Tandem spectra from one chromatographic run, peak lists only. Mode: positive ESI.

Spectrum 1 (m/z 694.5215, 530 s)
strong (>30%): 117.086 175.127 233.175 309.275 337.103
medium (5-30%): 157.118 186.120 310.271 328.743 338.107 366.134 379.245 447.287 483.347

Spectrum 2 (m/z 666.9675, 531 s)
strong (>30%): 365.132 665.435
medium (5-30%): 115.073 117.085 175.128 195.121 233.169 311.296 323.146 325.196 366.137 513.240 663.455 664.472

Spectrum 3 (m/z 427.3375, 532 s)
strong (>30%): 427.336
medium (5-30%): 105.067 120.077 122.031 143.086 163.105 164.137 165.088 194.109 211.140 212.120 240.126 287.200 351.260

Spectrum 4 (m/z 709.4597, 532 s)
strong (>30%): 365.134 366.136 709.460
medium (5-30%): 184.069 215.128 233.070 357.256 365.298 366.306 401.293 489.350 706.386 707.399 707.503

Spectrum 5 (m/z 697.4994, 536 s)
strong (>30%): 117.086 157.120 175.129 233.172 273.186 291.210 337.100 338.104 367.066 423.128 505.332 553.258 621.418
medium (5-30%): 389.245

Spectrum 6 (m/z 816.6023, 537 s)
strong (>30%): 283.260 439.130
medium (5-30%): 103.072 133.082 147.095 177.111 184.070 284.268 327.282 337.110 440.128 441.126 499.383 816.597

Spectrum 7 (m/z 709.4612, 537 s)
strong (>30%): 365.134 707.398 709.461
medium (5-30%): 172.110 177.109 183.207 184.074 195.122 337.100 338.104 357.250 366.138 706.385 707.474

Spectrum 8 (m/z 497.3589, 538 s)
strong (>30%): 497.353
medium (5-30%): 133.095 141.087 147.074 149.129 165.055 173.073 190.157 191.079 207.134 211.057 309.268 347.212 467.361

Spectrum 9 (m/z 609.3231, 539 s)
strong (>30%): 327.221 395.367 609.323
medium (5-30%): 151.108 159.114 287.272 309.272 328.229 344.253 396.369 413.370 479.260 553.255 554.276

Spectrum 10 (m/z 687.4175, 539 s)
strong (>30%): 685.462 687.422
medium (5-30%): 175.130 233.169 297.280 317.209 335.221 337.107 337.267 351.067 353.056 391.246 447.294 549.478

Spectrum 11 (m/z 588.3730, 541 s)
strong (>30%): 209.004 237.000 255.011
medium (5-30%): 190.992 210.009 238.001 311.075 312.083
weak (<5%): 95.081 113.055 165.017 217.029 227.021 256.015

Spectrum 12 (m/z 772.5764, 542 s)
strong (>30%): 184.069 283.260 284.262
medium (5-30%): 103.070 171.132 175.135 283.167 337.107 338.102 461.282 489.126 769.527 770.545 772.574

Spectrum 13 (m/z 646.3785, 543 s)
strong (>30%): 248.999 267.010 313.018 337.103 365.133 643.393 643.476 644.397
medium (5-30%): 149.056 221.006 264.994 285.021 366.136 644.497

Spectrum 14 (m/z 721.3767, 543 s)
strong (>30%): 337.101 721.375
medium (5-30%): 157.115 175.131 184.073 233.172 306.278 308.288 338.114 350.971 365.139 463.101 540.403 577.517

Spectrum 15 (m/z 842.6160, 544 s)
strong (>30%): 309.277 842.615
medium (5-30%): 103.073 133.084 147.103 254.150 310.279 353.304 365.136 483.338 497.358 499.398 509.405 839.585

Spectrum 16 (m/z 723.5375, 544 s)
strong (>30%): 721.377
medium (5-30%): 117.086 175.131 215.140 233.169 234.175 283.261 291.221 338.103 365.127 367.272 389.252 407.303 465.203

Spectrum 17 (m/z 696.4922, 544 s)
strong (>30%): 115.071 337.099 367.062 693.371 693.464 694.472
medium (5-30%): 151.108 173.119 175.129 338.109 423.130 505.348 553.268 694.382

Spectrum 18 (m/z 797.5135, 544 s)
strong (>30%): 184.072 337.104 483.379 797.514
medium (5-30%): 133.084 275.197 309.274 338.098 365.136 481.371 484.378 507.268 548.911 795.545

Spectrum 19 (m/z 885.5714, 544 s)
strong (>30%): 885.566
medium (5-30%): 108.053 137.096 163.074 230.217 250.195 539.339 637.406 743.445 864.578 865.601 867.587 883.524 883.593

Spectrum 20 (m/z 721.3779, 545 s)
strong (>30%): 117.087 337.103 721.383
medium (5-30%): 109.094 175.130 184.070 233.172 338.108 365.135 366.127 407.289 621.313 718.453 719.486

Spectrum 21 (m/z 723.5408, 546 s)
strong (>30%): 117.086 157.119 175.130 233.172 337.105 365.131 721.372
medium (5-30%): 99.076 184.071 186.123 244.161 389.249 407.295 447.292

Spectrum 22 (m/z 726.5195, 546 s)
strong (>30%): 117.085 175.130 186.119 233.171 234.172 283.259 291.211 365.135 389.245 563.374 723.485 724.484 724.534 726.523

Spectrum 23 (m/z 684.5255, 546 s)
strong (>30%): 283.260
medium (5-30%): 261.107 284.264 285.263 684.524
weak (<5%): 147.098 157.118 262.112 327.221 338.097 351.066 366.141 367.141 681.460

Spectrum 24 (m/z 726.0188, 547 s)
strong (>30%): 117.086 157.119 175.129 186.122 233.173 283.259 291.215 349.257 365.135 367.270 389.249 723.477
medium (5-30%): 270.709 563.374

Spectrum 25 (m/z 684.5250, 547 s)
strong (>30%): 283.260
medium (5-30%): 284.264 684.520
weak (<5%): 103.070 177.105 227.203 261.104 327.286 337.099 339.111 365.139 367.141 445.236 682.446

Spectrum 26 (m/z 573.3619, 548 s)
strong (>30%): 257.024
medium (5-30%): 139.035 165.015 167.030 171.026 183.025 211.017 229.033 239.013 258.029 261.105 337.103 365.134 571.388

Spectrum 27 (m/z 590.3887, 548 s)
strong (>30%): 257.027
medium (5-30%): 183.025 211.019 239.014 258.030 313.090
weak (<5%): 139.035 165.017 167.029 193.010 259.032 275.040

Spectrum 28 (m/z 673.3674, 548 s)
strong (>30%): 407.202 673.367
medium (5-30%): 163.071 279.121 293.028 365.138 408.219 487.174 543.230 617.308 671.472
weak (<5%): 321.025 337.108 379.201

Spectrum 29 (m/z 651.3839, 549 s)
strong (>30%): 337.103
medium (5-30%): 207.002 278.987 296.995 335.048 338.106 409.131
weak (<5%): 232.983 250.994 279.992 339.111 353.064

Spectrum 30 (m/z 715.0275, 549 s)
strong (>30%): 117.087 157.117 175.127 233.175 306.279
medium (5-30%): 234.176 282.274 291.211 389.249 465.354 505.330 711.455 711.562 712.475

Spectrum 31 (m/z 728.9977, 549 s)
strong (>30%): 117.088 175.130 186.122 215.137 233.174 291.208 365.135 389.246 621.417 726.473 726.513 727.480 728.995
medium (5-30%): 184.071

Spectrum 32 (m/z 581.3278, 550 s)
strong (>30%): 581.327
medium (5-30%): 155.140 172.018 181.184 237.140 259.131 305.131 313.226 407.194 479.261 480.264 507.258 525.268 526.276

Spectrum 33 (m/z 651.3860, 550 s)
strong (>30%): 278.987 337.103
medium (5-30%): 207.002 232.982 296.997 335.048 338.106
weak (<5%): 250.993 263.065 279.993 307.057 339.108 353.058 409.124

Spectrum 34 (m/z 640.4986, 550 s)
strong (>30%): 283.260 284.265
medium (5-30%): 285.266 325.198 337.102
weak (<5%): 95.082 103.073 113.130 133.081 147.097 326.200 451.258 637.490 640.499

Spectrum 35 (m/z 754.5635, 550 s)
strong (>30%): 309.278
medium (5-30%): 184.071 227.137 310.283 337.103 338.108 752.503 754.569
weak (<5%): 103.066 143.105 262.246 323.297 365.127 751.451

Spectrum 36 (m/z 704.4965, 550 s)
strong (>30%): 365.133 540.458 542.440
medium (5-30%): 140.066 156.099 158.078 176.089 184.069 351.066 366.137 524.439 541.464 543.442 701.435

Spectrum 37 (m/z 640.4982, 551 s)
strong (>30%): 283.259
medium (5-30%): 139.104 217.100 225.072 283.172 284.262 325.195 337.101 338.109 349.240 352.169 593.376 637.501
weak (<5%): 103.072

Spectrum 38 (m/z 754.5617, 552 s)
strong (>30%): 184.069 309.275
medium (5-30%): 143.104 150.137 310.273 337.101 353.307 357.255 361.281 365.137 443.271 751.448 751.518 752.984

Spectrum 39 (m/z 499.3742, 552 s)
strong (>30%): 499.370
medium (5-30%): 193.117 381.266 497.376
weak (<5%): 109.060 177.162 189.178 296.299 381.300 440.266 441.314 478.354 496.341 497.221

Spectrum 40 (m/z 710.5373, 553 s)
strong (>30%): 309.277 365.133
medium (5-30%): 103.070 143.104 147.101 227.125 310.279 357.255 366.135 415.223 677.460 707.393 708.392 710.538

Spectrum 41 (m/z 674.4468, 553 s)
strong (>30%): 277.065 305.063 323.075 379.138 435.198
medium (5-30%): 163.079 205.084 251.122 324.076 333.136 351.142 365.135 407.200 509.262

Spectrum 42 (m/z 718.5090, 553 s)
strong (>30%): 115.072 306.277 337.098 556.456 557.458 715.495 716.496
medium (5-30%): 172.091 184.068 282.276 307.278 701.493 716.436 718.511

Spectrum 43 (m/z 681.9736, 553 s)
strong (>30%): 337.100 365.134 366.135 679.400 680.406
medium (5-30%): 221.136 229.031 338.109
weak (<5%): 291.213 337.278 401.214 402.213 537.482 538.488

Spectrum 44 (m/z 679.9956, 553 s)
strong (>30%): 337.102 365.134
medium (5-30%): 87.039 233.171 338.107 366.134
weak (<5%): 117.085 339.114 367.143 505.337 537.490 677.392 677.499 678.397

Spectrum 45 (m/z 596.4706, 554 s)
strong (>30%): 283.261
medium (5-30%): 133.080 139.108 284.266 365.331
weak (<5%): 135.110 301.183 365.135 469.326 537.246 539.300 593.445 593.489 596.466

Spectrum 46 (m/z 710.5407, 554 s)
strong (>30%): 309.275 365.134
medium (5-30%): 143.105 147.095 292.271 309.218 310.284 323.087 366.139 566.550 707.393 708.410 708.467 708.523

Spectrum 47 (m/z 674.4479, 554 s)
strong (>30%): 305.063 323.076 337.103 365.133 379.135 435.199 453.215 671.478
medium (5-30%): 277.067 279.122 295.080 380.141 407.200 672.479

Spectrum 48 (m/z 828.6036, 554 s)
strong (>30%): 171.134 184.069 227.197 311.294
medium (5-30%): 133.080 172.136 193.082 312.297 337.101 359.278 443.314 515.369 826.558 828.599

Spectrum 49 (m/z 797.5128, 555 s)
strong (>30%): 184.068 797.525
medium (5-30%): 117.085 137.133 195.095 270.836 337.100 365.131 367.120 411.136 481.357 780.556 794.572 795.601

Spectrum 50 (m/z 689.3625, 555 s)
strong (>30%): 479.264 687.423 687.482 689.364
medium (5-30%): 133.079 197.007 225.073 233.029 337.100 423.198 480.256 497.270 498.275 686.949

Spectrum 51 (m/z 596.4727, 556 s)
strong (>30%): 283.257 539.276
medium (5-30%): 89.054 137.059 173.097 210.184 283.209 284.261 430.301 465.203 483.214 495.358 540.277 594.366

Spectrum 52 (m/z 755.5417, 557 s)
strong (>30%): 175.129 184.069 753.482
medium (5-30%): 117.085 233.168 291.215 349.255 392.290 393.303 447.291 483.346 505.337 560.501 722.548

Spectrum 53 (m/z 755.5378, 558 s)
strong (>30%): 117.087 175.129 184.069 233.170 244.159 753.497
medium (5-30%): 273.186 291.218 447.284 505.334 542.497 560.502 563.367 722.561

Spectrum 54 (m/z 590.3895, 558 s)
strong (>30%): 257.026
medium (5-30%): 133.084 165.021 183.026 185.042 199.128 211.019 224.874 239.013 258.032 309.276 313.085
weak (<5%): 166.086 448.733

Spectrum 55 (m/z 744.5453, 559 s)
strong (>30%): 184.068 311.292 312.292 365.138 742.560
medium (5-30%): 117.086 171.136 175.130 177.105 260.237 306.274 337.109 603.532 731.526

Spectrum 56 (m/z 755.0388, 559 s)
strong (>30%): 117.085 157.119 175.130 184.070 215.142 233.171 291.214 389.246 560.503 753.487
medium (5-30%): 331.207 542.493 563.373 722.553

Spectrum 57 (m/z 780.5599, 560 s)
strong (>30%): 184.069 780.560
medium (5-30%): 117.085 175.126 233.177 309.278 310.276 337.091 365.141 371.230 621.407 777.396 777.486 778.481

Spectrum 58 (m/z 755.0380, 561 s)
strong (>30%): 117.087 157.120 175.129 215.143 233.172 291.215 447.290
medium (5-30%): 99.075 184.070 186.121 389.252 679.460 722.559 753.489

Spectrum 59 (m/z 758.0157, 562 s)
strong (>30%): 184.070 186.119 755.546 758.019
medium (5-30%): 99.077 175.129 215.144 233.173 389.254 447.296 505.334 563.367 679.460 722.558

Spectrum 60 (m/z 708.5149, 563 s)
strong (>30%): 365.135 366.140 705.380 706.385
medium (5-30%): 87.038 175.127 203.126 221.146 233.173 261.168 331.210 395.275 705.492 708.523

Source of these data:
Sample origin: Homo sapiens
Mass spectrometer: maXis
Study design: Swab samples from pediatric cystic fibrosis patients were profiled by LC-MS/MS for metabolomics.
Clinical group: pediatric cystic fibrosis
Method: maXis LC-MS/MS
Data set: Pediatric CF samples
